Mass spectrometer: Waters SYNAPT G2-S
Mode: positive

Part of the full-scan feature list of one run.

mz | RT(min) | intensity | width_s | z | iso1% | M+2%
189.087 | 6.08 | 9.3e2 | 8 | - | - | -
296.161 | 6.08 | 4.4e2 | 9 | - | - | -
291.104 | 6.10 | 8.3e2 | 9 | - | - | -
167.070 | 6.10 | 4.5e2 | 5 | - | - | -
410.104 | 6.10 | 3.6e2 | 8 | - | - | -
180.102 | 6.12 | 1.5e3 | 8 | - | - | -
367.110 | 6.12 | 5.7e2 | 17 | - | - | -
335.073 | 6.12 | 4.6e2 | 9 | - | - | -
345.211 | 6.12 | 4.3e2 | 9 | - | - | -
514.530 | 6.12 | 3.6e2 | 23 | - | - | -
128.082 | 6.14 | 1.9e3 | 14 | 1 | 10 | -
104.071 | 6.14 | 1.6e3 | 13 | - | - | -
111.055 | 6.15 | 5.7e2 | 10 | - | - | -
257.081 | 6.15 | 5.2e2 | 7 | - | - | -
211.144 | 6.15 | 4.3e2 | 8 | - | - | -
344.206 | 6.17 | 1.5e3 | 14 | - | - | -
164.071 | 6.17 | 9.6e2 | 9 | - | - | -
319.126 | 6.17 | 9.6e2 | 10 | 1 | 23 | -
335.099 | 6.17 | 7.3e2 | 9 | - | - | -
245.113 | 6.17 | 5.3e2 | 8 | - | - | -
297.710 | 6.17 | 4.4e2 | 7 | - | - | -
297.779 | 6.17 | 4.0e2 | 6 | - | - | -
127.050 | 6.19 | 1.9e3 | 12 | 1 | 9 | -
194.118 | 6.19 | 1.5e3 | 11 | - | - | -
259.092 | 6.19 | 1.4e3 | 12 | - | - | -
279.133 | 6.19 | 1.3e3 | 11 | - | - | -
273.181 | 6.19 | 7.7e2 | 19 | - | - | -
526.174 | 6.19 | 6.8e2 | 8 | 1 | 27 | -
228.069 | 6.19 | 4.8e2 | 8 | - | - | -
547.103 | 6.19 | 4.2e2 | 9 | - | - | -
273.108 | 6.22 | 1.2e3 | 5 | - | - | -
141.066 | 6.22 | 9.9e2 | 5 | - | - | -
592.295 | 6.22 | 8.5e2 | 5 | 1 | 31 | -
325.112 | 6.22 | 8.2e2 | 8 | - | - | -
171.065 | 6.22 | 7.9e2 | 9 | - | - | -
360.150 | 6.22 | 6.4e2 | 6 | - | - | -
152.036 | 6.22 | 5.8e2 | 5 | - | - | -
175.108 | 6.22 | 5.2e2 | 13 | - | - | -
347.097 | 6.22 | 4.7e2 | 11 | - | - | -
143.033 | 6.22 | 4.2e2 | 13 | - | - | -
332.133 | 6.22 | 3.8e2 | 9 | - | - | -
425.113 | 6.22 | 3.7e2 | 11 | - | - | -
346.222 | 6.23 | 1.4e3 | 9 | 1 | 21 | -
130.097 | 6.23 | 1.4e3 | 6 | - | - | -
163.060 | 6.23 | 1.2e3 | 18 | - | - | -
289.093 | 6.23 | 5.4e2 | 9 | - | - | -
315.167 | 6.23 | 4.8e2 | 6 | - | - | -
526.180 | 6.23 | 4.7e2 | 5 | 1 | 39 | -
684.202 | 6.23 | 4.2e2 | 13 | - | - | -
286.176 | 6.25 | 1.1e3 | 8 | - | - | -
244.129 | 6.25 | 5.8e2 | 9 | - | - | -
235.108 | 6.25 | 5.5e2 | 8 | - | - | -
305.163 | 6.25 | 4.2e2 | 16 | - | - | -
109.076 | 6.25 | 4.2e2 | 18 | - | - | -
283.128 | 6.25 | 3.9e2 | 8 | - | - | -
316.212 | 6.27 | 1.4e3 | 5 | - | - | -
257.160 | 6.27 | 1.4e3 | 16 | - | - | -
367.149 | 6.27 | 1.2e3 | 17 | 1 | 33 | -
270.064 | 6.27 | 1.0e3 | 11 | - | - | -
384.071 | 6.27 | 1.0e3 | 13 | 1 | 27 | -
298.091 | 6.27 | 5.8e2 | 8 | - | - | -
326.180 | 6.27 | 4.1e2 | 9 | - | - | -
295.165 | 6.28 | 1.8e3 | 12 | 1 | 15 | -
247.165 | 6.28 | 1.2e3 | 18 | - | - | -
281.113 | 6.28 | 8.5e2 | 8 | - | - | -
291.145 | 6.30 | 5.7e2 | 8 | - | - | -
305.121 | 6.30 | 5.0e2 | 5 | - | - | -
216.122 | 6.30 | 4.8e2 | 6 | - | - | -
242.159 | 6.30 | 3.9e2 | 12 | - | - | -
142.086 | 6.32 | 8.4e2 | 11 | - | - | -
338.086 | 6.32 | 7.5e2 | 5 | - | - | -
317.080 | 6.32 | 4.9e2 | 6 | - | - | -
423.104 | 6.32 | 3.9e2 | 11 | - | - | -
162.054 | 6.32 | 3.6e2 | 7 | - | - | -
491.099 | 6.34 | 1.0e3 | 11 | 1 | 31 | -
289.139 | 6.34 | 4.4e2 | 10 | - | - | -
176.091 | 6.35 | 5.4e2 | 6 | - | - | -
275.069 | 6.37 | 1.9e3 | 13 | 1 | 19 | -
453.143 | 6.37 | 1.7e3 | 11 | 1 | 35 | -
535.088 | 6.37 | 1.6e3 | 10 | 1 | 24 | 14
251.139 | 6.37 | 1.3e3 | 20 | - | - | -
285.173 | 6.37 | 4.2e2 | 13 | - | - | -
112.075 | 6.37 | 4.1e2 | 6 | - | - | -
379.069 | 6.37 | 3.7e2 | 6 | - | - | -
497.132 | 6.39 | 1.9e3 | 12 | 1 | 32 | -
422.101 | 6.39 | 1.5e3 | 12 | - | - | -
519.114 | 6.39 | 1.4e3 | 13 | 1 | 33 | -
189.033 | 6.39 | 1.2e3 | 12 | - | - | -
212.092 | 6.39 | 8.4e2 | 8 | - | - | -
323.161 | 6.39 | 7.3e2 | 5 | - | - | -
261.046 | 6.39 | 6.1e2 | 8 | - | - | -
231.145 | 6.40 | 6.6e2 | 8 | - | - | -
158.093 | 6.40 | 6.0e2 | 15 | - | - | -
448.060 | 6.40 | 5.8e2 | 5 | - | - | -
307.079 | 6.42 | 1.2e3 | 6 | - | - | -
175.119 | 6.42 | 8.8e2 | 10 | - | - | -
332.206 | 6.42 | 7.7e2 | 11 | - | - | -
115.087 | 6.42 | 6.9e2 | 10 | - | - | -
113.071 | 6.42 | 5.5e2 | 11 | - | - | -
100.076 | 6.42 | 5.5e2 | 9 | - | - | -
432.087 | 6.42 | 4.6e2 | 4 | - | - | -
351.101 | 6.42 | 4.0e2 | 5 | - | - | -
182.092 | 6.42 | 3.6e2 | 18 | - | - | -
157.097 | 6.44 | 1.3e3 | 9 | - | - | -
224.128 | 6.44 | 8.5e2 | 7 | - | - | -
291.104 | 6.44 | 8.0e2 | 8 | - | - | -
154.050 | 6.44 | 7.6e2 | 8 | - | - | -
199.119 | 6.44 | 4.5e2 | 10 | - | - | -
143.030 | 6.44 | 4.3e2 | 14 | - | - | -
341.171 | 6.46 | 8.4e2 | 6 | 1 | 20 | -
196.097 | 6.46 | 6.5e2 | 25 | - | - | -
112.087 | 6.46 | 3.8e2 | 20 | - | - | -
684.197 | 6.46 | 3.6e2 | 14 | - | - | -
362.217 | 6.48 | 9.3e2 | 12 | 1 | 24 | -
289.175 | 6.48 | 8.6e2 | 17 | 1 | 25 | -
132.011 | 6.48 | 5.5e2 | 12 | - | - | -
213.135 | 6.48 | 3.6e2 | 13 | - | - | -
166.086 | 6.50 | 9.6e2 | 11 | - | - | -
227.091 | 6.50 | 9.4e2 | 6 | - | - | -
116.070 | 6.50 | 9.2e2 | 34 | - | - | -
305.160 | 6.50 | 9.0e2 | 9 | - | - | -
283.129 | 6.50 | 6.3e2 | 8 | - | - | -
319.095 | 6.50 | 5.5e2 | 6 | - | - | -
333.114 | 6.50 | 3.8e2 | 13 | - | - | -
526.173 | 6.52 | 1.2e3 | 9 | 1 | 23 | -
326.171 | 6.52 | 1.2e3 | 15 | 1 | 31 | 17
171.065 | 6.52 | 1.0e3 | 6 | - | - | -
201.123 | 6.52 | 8.8e2 | 12 | - | - | -
166.053 | 6.52 | 7.3e2 | 15 | - | - | -
531.130 | 6.52 | 7.1e2 | 6 | - | - | -
347.095 | 6.52 | 6.6e2 | 7 | - | - | -
547.105 | 6.52 | 6.1e2 | 4 | - | - | -
276.155 | 6.52 | 5.6e2 | 7 | - | - | -
247.128 | 6.54 | 1.6e3 | 9 | - | - | -
296.160 | 6.54 | 1.4e3 | 10 | - | - | -
149.026 | 6.54 | 1.1e3 | 11 | - | - | -
302.086 | 6.54 | 9.3e2 | 8 | - | - | -
260.166 | 6.54 | 4.5e2 | 9 | - | - | -
147.044 | 6.54 | 4.3e2 | 14 | - | - | -
188.035 | 6.54 | 3.6e2 | 10 | - | - | -
235.107 | 6.55 | 5.6e2 | 8 | 1 | 28 | -
255.145 | 6.55 | 5.1e2 | 10 | - | - | -
244.119 | 6.55 | 4.5e2 | 10 | - | - | -
169.061 | 6.55 | 4.4e2 | 9 | - | - | -
213.123 | 6.57 | 1.2e3 | 15 | - | - | -
291.145 | 6.57 | 8.7e2 | 7 | 1 | 18 | -
147.076 | 6.57 | 6.5e2 | 8 | - | - | -
191.103 | 6.57 | 6.4e2 | 17 | - | - | -
326.181 | 6.57 | 6.4e2 | 3 | - | - | -
281.113 | 6.57 | 6.1e2 | 8 | - | - | -
128.107 | 6.57 | 5.3e2 | 10 | - | - | -
432.180 | 6.57 | 4.0e2 | 5 | - | - | -
497.131 | 6.59 | 1.9e3 | 5 | - | - | -
275.069 | 6.59 | 1.7e3 | 4 | 1 | 18 | -
535.087 | 6.59 | 1.5e3 | 10 | - | - | -
244.129 | 6.59 | 1.3e3 | 8 | - | - | -
279.133 | 6.59 | 1.3e3 | 8 | - | - | -
230.114 | 6.59 | 9.1e2 | 8 | - | - | -
182.081 | 6.59 | 9.0e2 | 15 | - | - | -
198.112 | 6.59 | 6.0e2 | 13 | - | - | -
454.142 | 6.59 | 5.3e2 | 4 | - | - | -
162.055 | 6.59 | 4.0e2 | 12 | - | - | -
174.075 | 6.59 | 4.0e2 | 13 | - | - | -
203.113 | 6.59 | 4.0e2 | 8 | - | - | -
118.086 | 6.59 | 3.7e2 | 14 | - | - | -
173.092 | 6.60 | 9.8e2 | 24 | - | - | -
280.091 | 6.60 | 6.6e2 | 10 | - | - | -
296.065 | 6.60 | 6.3e2 | 9 | - | - | -
325.174 | 6.60 | 5.3e2 | 8 | - | - | -
117.054 | 6.60 | 5.3e2 | 8 | - | - | -
610.317 | 6.60 | 5.2e2 | 14 | - | - | -
233.149 | 6.62 | 1.7e3 | 12 | - | - | -
345.175 | 6.62 | 7.0e2 | 7 | 1 | 21 | -
348.068 | 6.62 | 5.2e2 | 11 | - | - | -
256.081 | 6.62 | 5.1e2 | 12 | - | - | -
408.148 | 6.62 | 4.0e2 | 8 | - | - | -
684.201 | 6.62 | 3.8e2 | 12 | - | - | -
302.182 | 6.64 | 7.9e2 | 9 | - | - | -
289.138 | 6.64 | 6.7e2 | 7 | - | - | -
270.063 | 6.64 | 6.6e2 | 9 | - | - | -
132.102 | 6.64 | 5.9e2 | 16 | - | - | -
167.034 | 6.64 | 5.1e2 | 14 | - | - | -
426.197 | 6.64 | 4.3e2 | 7 | - | - | -
196.059 | 6.64 | 4.0e2 | 6 | - | - | -
292.102 | 6.66 | 1.2e3 | 11 | 1 | 25 | -
338.171 | 6.66 | 8.9e2 | 6 | 1 | 36 | -
379.119 | 6.66 | 7.5e2 | 7 | - | - | -
331.160 | 6.66 | 7.3e2 | 12 | - | - | -
197.081 | 6.66 | 4.4e2 | 10 | - | - | -
121.028 | 6.66 | 4.1e2 | 15 | - | - | -
242.084 | 6.66 | 4.0e2 | 10 | - | - | -
138.022 | 6.66 | 4.0e2 | 6 | - | - | -
453.141 | 6.67 | 1.8e3 | 9 | - | - | -
317.160 | 6.67 | 1.7e3 | 18 | - | - | -
422.100 | 6.67 | 1.5e3 | 10 | - | - | -
519.112 | 6.67 | 1.5e3 | 4 | - | - | -
187.108 | 6.67 | 1.3e3 | 11 | - | - | -
475.124 | 6.67 | 1.1e3 | 4 | - | - | -
332.094 | 6.67 | 1.1e3 | 10 | - | - | -
189.032 | 6.67 | 1.0e3 | 9 | - | - | -
491.099 | 6.67 | 9.9e2 | 4 | - | - | -
289.230 | 6.67 | 8.3e2 | 15 | - | - | -
170.080 | 6.67 | 6.7e2 | 13 | - | - | -
180.102 | 6.67 | 5.9e2 | 16 | - | - | -
141.102 | 6.67 | 5.7e2 | 5 | - | - | -
172.060 | 6.67 | 4.3e2 | 4 | - | - | -
395.094 | 6.67 | 3.9e2 | 7 | - | - | -
168.065 | 6.69 | 1.7e3 | 9 | 1 | 17 | -
330.190 | 6.69 | 1.5e3 | 9 | 1 | 19 | -
342.138 | 6.69 | 6.6e2 | 12 | - | - | -
475.133 | 6.69 | 5.2e2 | 11 | - | - | -
289.091 | 6.69 | 4.2e2 | 18 | - | - | -
163.060 | 6.71 | 1.9e3 | 31 | - | - | -
127.039 | 6.71 | 9.9e2 | 13 | - | - | -
332.205 | 6.71 | 8.4e2 | 6 | - | - | -
128.070 | 6.71 | 7.7e2 | 14 | - | - | -
362.217 | 6.72 | 1.6e3 | 9 | 1 | 13 | -
262.102 | 6.72 | 8.8e2 | 11 | - | - | -
109.076 | 6.72 | 7.2e2 | 23 | - | - | -
175.144 | 6.72 | 6.9e2 | 12 | - | - | -
239.138 | 6.72 | 5.6e2 | 7 | - | - | -
356.171 | 6.72 | 4.9e2 | 7 | - | - | -
324.127 | 6.72 | 4.5e2 | 23 | - | - | -
326.117 | 6.75 | 6.3e2 | 13 | - | - | -
133.062 | 6.75 | 4.4e2 | 16 | - | - | -
199.143 | 6.75 | 4.2e2 | 12 | - | - | -
279.098 | 6.77 | 5.1e2 | 8 | - | - | -
393.167 | 6.79 | 1.3e3 | 10 | - | - | -
302.086 | 6.79 | 1.1e3 | 7 | - | - | -
360.148 | 6.79 | 8.4e2 | 22 | - | - | -
227.091 | 6.79 | 6.1e2 | 7 | - | - | -
126.055 | 6.80 | 1.5e3 | 26 | - | - | -
210.076 | 6.80 | 6.8e2 | 6 | - | - | -
377.145 | 6.80 | 5.9e2 | 7 | 1 | 30 | -
759.223 | 6.80 | 3.9e2 | 23 | - | - | -
126.102 | 6.82 | 7.5e2 | 11 | - | - | -
610.317 | 6.82 | 4.2e2 | 8 | - | - | -
267.538 | 6.84 | 6.5e2 | 5 | - | - | -
267.490 | 6.84 | 5.3e2 | 7 | - | - | -
267.464 | 6.84 | 4.1e2 | 10 | - | - | -
318.163 | 6.84 | 3.6e2 | 9 | - | - | -
184.072 | 6.86 | 8.6e2 | 6 | - | - | -
279.134 | 6.86 | 7.4e2 | 6 | - | - | -
267.612 | 6.86 | 6.7e2 | 8 | - | - | -
208.027 | 6.86 | 5.5e2 | 6 | - | - | -
190.017 | 6.86 | 5.2e2 | 6 | - | - | -
267.706 | 6.86 | 4.9e2 | 7 | - | - | -
267.454 | 6.86 | 4.5e2 | 9 | - | - | -
267.757 | 6.86 | 4.1e2 | 6 | - | - | -
367.111 | 6.86 | 3.7e2 | 19 | - | - | -
267.643 | 6.87 | 7.0e2 | 18 | - | - | -
267.623 | 6.87 | 6.3e2 | 9 | - | - | -
164.106 | 6.87 | 5.7e2 | 10 | - | - | -
224.145 | 6.87 | 4.8e2 | 8 | - | - | -
267.736 | 6.87 | 4.5e2 | 8 | - | - | -
232.092 | 6.87 | 4.0e2 | 11 | - | - | -
356.168 | 6.87 | 3.7e2 | 6 | - | - | -
179.117 | 6.89 | 1.0e3 | 10 | - | - | -
626.313 | 6.89 | 6.1e2 | 13 | 1 | 37 | -
267.576 | 6.89 | 6.1e2 | 8 | - | - | -
250.127 | 6.89 | 5.1e2 | 7 | - | - | -
267.529 | 6.89 | 4.9e2 | 9 | - | - | -
345.110 | 6.89 | 3.9e2 | 8 | - | - | -
267.593 | 6.91 | 7.5e2 | 11 | - | - | -
345.176 | 6.91 | 7.1e2 | 5 | 1 | 22 | -
267.585 | 6.91 | 6.5e2 | 8 | - | - | -
267.658 | 6.91 | 6.1e2 | 7 | - | - | -
684.202 | 6.91 | 5.6e2 | 36 | - | - | -
147.113 | 6.91 | 5.5e2 | 6 | - | - | -
267.767 | 6.91 | 5.2e2 | 9 | - | - | -
197.080 | 6.91 | 4.8e2 | 7 | - | - | -
267.749 | 6.91 | 4.2e2 | 14 | - | - | -
221.128 | 6.91 | 4.2e2 | 6 | - | - | -
267.473 | 6.91 | 4.0e2 | 10 | - | - | -
153.102 | 6.91 | 3.9e2 | 9 | - | - | -
274.091 | 6.92 | 1.6e3 | 7 | 1 | 22 | -
267.616 | 6.92 | 6.8e2 | 16 | - | - | -
533.260 | 6.92 | 5.9e2 | 6 | - | - | -
251.139 | 6.92 | 4.3e2 | 3 | - | - | -
197.044 | 6.92 | 4.2e2 | 6 | - | - | -
179.034 | 6.92 | 3.7e2 | 26 | - | - | -
511.112 | 6.92 | 3.7e2 | 13 | - | - | -
276.117 | 6.94 | 4.9e2 | 8 | - | - | -
196.060 | 6.94 | 4.2e2 | 11 | - | - | -
276.120 | 6.96 | 8.3e2 | 9 | - | - | -
275.093 | 6.96 | 4.3e2 | 12 | - | - | -
330.190 | 6.98 | 1.3e3 | 4 | 1 | 27 | -
275.160 | 6.99 | 1.2e3 | 6 | - | - | -
357.165 | 6.99 | 8.8e2 | 8 | - | - | -
239.140 | 6.99 | 5.4e2 | 6 | - | - | -
240.134 | 6.99 | 3.9e2 | 8 | - | - | -
393.168 | 7.02 | 1.7e3 | 5 | - | - | -
343.123 | 7.02 | 9.3e2 | 8 | 1 | 24 | -
296.160 | 7.02 | 8.5e2 | 7 | - | - | -
377.143 | 7.02 | 6.4e2 | 5 | - | - | -
276.191 | 7.02 | 5.6e2 | 6 | - | - | -
314.159 | 7.02 | 5.0e2 | 12 | - | - | -
295.127 | 7.02 | 3.8e2 | 6 | - | - | -
156.102 | 7.04 | 2.0e3 | 10 | - | - | -
262.128 | 7.04 | 1.5e3 | 8 | - | - | -
313.051 | 7.04 | 7.8e2 | 7 | - | - | -
357.212 | 7.04 | 6.8e2 | 12 | - | - | -
314.124 | 7.04 | 5.2e2 | 5 | - | - | -
370.072 | 7.04 | 4.7e2 | 8 | - | - | -
585.286 | 7.04 | 4.4e2 | 9 | - | - | -
247.129 | 7.04 | 4.3e2 | 11 | - | - | -
758.223 | 7.06 | 3.9e2 | 12 | - | - | -
326.119 | 7.06 | 3.9e2 | 11 | - | - | -
267.634 | 7.07 | 7.9e2 | 7 | - | - | -
442.099 | 7.07 | 4.1e2 | 5 | - | - | -
303.166 | 7.07 | 4.0e2 | 10 | - | - | -
336.107 | 7.09 | 8.9e2 | 10 | - | - | -
267.650 | 7.09 | 8.4e2 | 7 | - | - | -
305.088 | 7.09 | 6.1e2 | 8 | - | - | -
221.128 | 7.09 | 4.5e2 | 8 | - | - | -
384.076 | 7.09 | 4.3e2 | 15 | - | - | -
267.537 | 7.09 | 4.2e2 | 6 | - | - | -
723.192 | 7.09 | 3.8e2 | 12 | - | - | -
289.115 | 7.11 | 8.3e2 | 8 | - | - | -
267.735 | 7.11 | 6.5e2 | 6 | - | - | -
160.075 | 7.11 | 6.3e2 | 12 | - | - | -
267.557 | 7.11 | 5.9e2 | 12 | - | - | -
267.477 | 7.11 | 5.8e2 | 6 | - | - | -
177.101 | 7.11 | 4.6e2 | 11 | - | - | -
267.674 | 7.12 | 1.4e3 | 7 | - | - | -
180.101 | 7.12 | 9.4e2 | 6 | - | - | -
267.663 | 7.12 | 9.1e2 | 12 | - | - | -
267.700 | 7.12 | 8.8e2 | 4 | - | - | -
626.311 | 7.12 | 8.4e2 | 6 | - | - | -
267.720 | 7.12 | 6.9e2 | 6 | - | - | -
128.106 | 7.12 | 6.9e2 | 7 | - | - | -
164.107 | 7.12 | 6.6e2 | 6 | - | - | -
208.027 | 7.12 | 6.1e2 | 4 | - | - | -
190.017 | 7.12 | 5.5e2 | 4 | - | - | -
267.447 | 7.12 | 4.0e2 | 11 | - | - | -
267.563 | 7.12 | 3.9e2 | 8 | - | - | -
267.548 | 7.12 | 3.9e2 | 6 | - | - | -
154.086 | 7.14 | 1.5e3 | 8 | 1 | 15 | -
267.684 | 7.14 | 1.1e3 | 5 | - | - | -
267.626 | 7.14 | 9.6e2 | 4 | - | - | -
267.609 | 7.14 | 9.5e2 | 9 | - | - | -
267.496 | 7.14 | 7.1e2 | 5 | - | - | -
110.096 | 7.14 | 6.5e2 | 7 | - | - | -
267.580 | 7.14 | 6.2e2 | 6 | - | - | -
267.516 | 7.14 | 5.8e2 | 7 | - | - | -
354.132 | 7.14 | 4.6e2 | 7 | - | - | -
267.784 | 7.14 | 4.2e2 | 4 | - | - | -
345.112 | 7.14 | 4.0e2 | 5 | - | - | -
267.458 | 7.14 | 4.0e2 | 10 | - | - | -
326.127 | 7.14 | 3.9e2 | 15 | - | - | -
304.150 | 7.16 | 8.1e2 | 7 | - | - | -
301.139 | 7.16 | 7.0e2 | 5 | - | - | -
267.464 | 7.16 | 5.7e2 | 4 | - | - | -
159.076 | 7.16 | 4.4e2 | 13 | - | - | -
485.234 | 7.16 | 4.4e2 | 5 | - | - | -
240.134 | 7.16 | 3.7e2 | 9 | - | - | -
327.154 | 7.18 | 1.4e3 | 7 | 1 | 20 | -
211.058 | 7.18 | 6.1e2 | 5 | - | - | -
275.123 | 7.18 | 5.2e2 | 7 | - | - | -
285.144 | 7.18 | 4.8e2 | 6 | - | - | -
244.117 | 7.18 | 4.3e2 | 9 | - | - | -
388.158 | 7.18 | 3.9e2 | 4 | - | - | -
190.107 | 7.19 | 1.3e3 | 5 | - | - | -
212.091 | 7.19 | 8.8e2 | 10 | - | - | -
318.130 | 7.19 | 8.3e2 | 5 | - | - | -
216.099 | 7.19 | 8.2e2 | 6 | - | - | -
234.097 | 7.19 | 7.1e2 | 8 | - | - | -
222.097 | 7.19 | 6.5e2 | 6 | - | - | -
264.119 | 7.19 | 6.3e2 | 5 | - | - | -
370.148 | 7.19 | 5.3e2 | 9 | - | - | -
204.087 | 7.19 | 5.1e2 | 12 | - | - | -
257.113 | 7.19 | 5.0e2 | 5 | - | - | -
241.119 | 7.19 | 4.9e2 | 11 | - | - | -
216.086 | 7.19 | 4.3e2 | 19 | - | - | -
187.108 | 7.19 | 4.1e2 | 13 | - | - | -
224.093 | 7.19 | 4.1e2 | 13 | - | - | -
203.102 | 7.19 | 4.0e2 | 9 | - | - | -
243.133 | 7.19 | 3.8e2 | 6 | - | - | -
358.186 | 7.19 | 3.6e2 | 27 | - | - | -
283.041 | 7.21 | 1.9e3 | 9 | 1 | 14 | -
215.138 | 7.21 | 1.4e3 | 8 | - | - | -
162.021 | 7.21 | 1.1e3 | 9 | - | - | -
276.119 | 7.21 | 9.3e2 | 10 | 1 | 16 | -
283.128 | 7.21 | 8.4e2 | 19 | - | - | -
260.123 | 7.21 | 8.2e2 | 8 | - | - | -
256.118 | 7.21 | 7.2e2 | 6 | - | - | -
383.203 | 7.21 | 6.5e2 | 9 | - | - | -
257.084 | 7.21 | 5.8e2 | 4 | - | - | -
596.303 | 7.21 | 5.6e2 | 9 | - | - | -
297.103 | 7.21 | 5.5e2 | 6 | - | - | -
379.149 | 7.21 | 5.3e2 | 21 | - | - | -
260.111 | 7.21 | 5.1e2 | 9 | - | - | -
237.035 | 7.21 | 4.8e2 | 8 | - | - | -
132.077 | 7.21 | 4.8e2 | 12 | - | - | -
251.102 | 7.21 | 4.4e2 | 11 | - | - | -
262.048 | 7.21 | 3.9e2 | 5 | - | - | -
133.066 | 7.21 | 3.6e2 | 18 | - | - | -
290.132 | 7.23 | 8.7e2 | 7 | - | - | -
276.117 | 7.23 | 8.4e2 | 9 | - | - | -
213.123 | 7.23 | 6.9e2 | 11 | - | - | -
